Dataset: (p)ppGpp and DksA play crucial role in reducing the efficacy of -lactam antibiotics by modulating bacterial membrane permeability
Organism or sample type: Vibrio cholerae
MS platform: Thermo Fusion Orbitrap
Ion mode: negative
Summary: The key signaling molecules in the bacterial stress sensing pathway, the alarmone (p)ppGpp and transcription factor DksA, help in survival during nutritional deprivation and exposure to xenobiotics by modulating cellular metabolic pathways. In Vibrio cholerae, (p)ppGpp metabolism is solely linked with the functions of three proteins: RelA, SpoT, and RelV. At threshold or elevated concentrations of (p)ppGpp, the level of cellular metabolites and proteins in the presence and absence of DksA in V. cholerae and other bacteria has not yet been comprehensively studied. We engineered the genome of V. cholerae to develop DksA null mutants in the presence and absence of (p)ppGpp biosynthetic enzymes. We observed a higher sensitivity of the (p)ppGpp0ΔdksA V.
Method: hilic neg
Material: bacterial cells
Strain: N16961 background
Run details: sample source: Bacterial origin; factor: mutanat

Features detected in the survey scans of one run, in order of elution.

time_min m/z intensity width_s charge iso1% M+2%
6.70 239.0167 6.5e3 11 - - -
6.70 330.8147 6.4e3 27 - - -
6.70 191.1077 6.3e3 46 - - -
6.70 160.9113 6.3e3 41 - - -
6.70 179.0560 6.2e3 14 - - -
6.70 183.1026 5.5e3 28 - - -
6.70 336.8878 5.3e3 30 - - -
6.70 494.8863 4.9e3 20 - - -
6.73 159.1025 8.6e3 110 - - -
6.73 158.9117 8.5e3 30 - - -
6.73 478.7449 8.5e3 23 - - -
6.73 294.1793 6.8e3 39 - - -
6.73 127.0399 6.5e3 41 - - -
6.73 500.7268 6.4e3 25 - - -
6.73 123.0086 5.8e3 37 - - -
6.76 345.1781 2.6e4 7 - - -
6.76 94.9249 1.7e4 30 - - -
6.76 176.8433 1.5e4 37 - - -
6.76 150.0018 1.1e4 66 - - -
6.76 391.0212 9.3e3 74 - - -
6.76 143.9155 8.3e3 34 - - -
6.76 248.9735 7.9e3 44 - - -
6.76 135.8946 7.5e3 32 - - -
6.76 372.8644 7.4e3 23 - - -
6.76 524.7719 7.1e3 34 - - -
6.76 480.7424 6.2e3 25 - - -
6.76 143.9913 5.0e3 23 - - -
6.76 636.6599 5.0e3 23 - - -
6.76 236.9713 4.9e3 18 - - -
6.79 110.8988 3.8e4 30 - - -
6.79 92.9278 2.5e4 30 - - -
6.79 412.8827 1.6e4 43 - - -
6.79 502.7896 1.2e4 28 - - -
6.79 96.0089 7.3e3 58 - - -
6.79 93.0092 6.5e3 20 - - -
6.79 404.7471 6.3e3 27 - - -
6.79 144.0664 6.2e3 39 - - -
6.79 682.7698 6.1e3 18 - - -
6.79 215.0328 5.6e3 25 - - -
6.79 576.7219 5.1e3 18 - - -
6.79 127.0148 5.1e3 39 - - -
6.79 158.0821 4.9e3 60 - - -
6.82 344.7912 1.3e4 32 - - -
6.82 135.9208 1.2e4 28 - - -
6.82 510.8599 1.2e4 25 - - -
6.82 123.0279 6.8e3 50 - - -
6.82 560.7480 6.5e3 25 - - -
6.82 136.0403 6.4e3 39 - - -
6.82 256.8820 6.2e3 20 - - -
6.82 155.0097 6.1e3 41 - - -
6.82 586.7902 5.6e3 21 - - -
6.82 396.9089 5.6e3 25 - - -
6.82 298.9318 5.5e3 28 - - -
6.82 99.0450 5.0e3 35 - - -
6.82 452.8366 4.9e3 21 - - -
6.85 115.0399 3.8e4 138 - - -
6.85 231.1351 2.9e4 7 - - -
6.85 118.9694 2.2e4 28 - - -
6.85 486.8155 1.6e4 23 - - -
6.85 273.0318 1.3e4 9 - - -
6.85 131.0712 1.2e4 41 - - -
6.85 251.0709 1.1e4 9 - - -
6.85 246.8143 9.1e3 28 - - -
6.85 112.8959 7.9e3 27 - - -
6.85 279.2331 6.0e3 39 - - -
6.85 270.9162 5.7e3 25 - - -
6.85 440.7236 5.4e3 23 - - -
6.85 470.8415 5.3e3 23 - - -
6.85 554.6750 5.0e3 18 - - -
6.85 360.9324 4.8e3 11 - - -
6.87 108.9018 5.6e4 32 - - -
6.87 220.9710 1.3e4 34 - - -
6.87 180.8400 1.1e4 12 - - -
6.87 165.0407 7.3e3 50 - - -
6.87 118.0409 7.0e3 35 - - -
6.87 248.8116 6.6e3 14 - - -
6.87 562.7455 6.5e3 18 - - -
6.87 234.1582 6.3e3 44 - - -
6.87 127.0763 5.7e3 35 - - -
6.87 230.8403 5.4e3 12 - - -
6.87 568.8185 5.4e3 21 - - -
6.87 434.8648 5.2e3 27 - - -
6.87 135.9708 4.9e3 30 - - -
6.90 725.2365 4.4e4 9 1 33 -
6.90 227.0440 1.8e4 9 - - -
6.90 254.8848 1.4e4 27 - - -
6.90 135.0311 8.9e3 32 - - -
6.90 140.9860 8.8e3 32 - - -
6.90 504.7870 8.5e3 30 - - -
6.90 823.2132 8.2e3 7 - - -
6.90 185.1547 6.7e3 44 - - -
6.90 464.7683 6.3e3 25 - - -
6.90 344.8487 5.9e3 16 - - -
6.90 185.0819 5.8e3 46 - - -
6.90 113.0606 5.5e3 37 - - -
6.90 228.0046 5.3e3 11 - - -
6.90 169.0869 5.1e3 37 - - -
6.93 159.9652 1.4e4 28 - - -
6.93 584.7926 8.3e3 23 - - -
6.93 462.7711 8.2e3 25 - - -
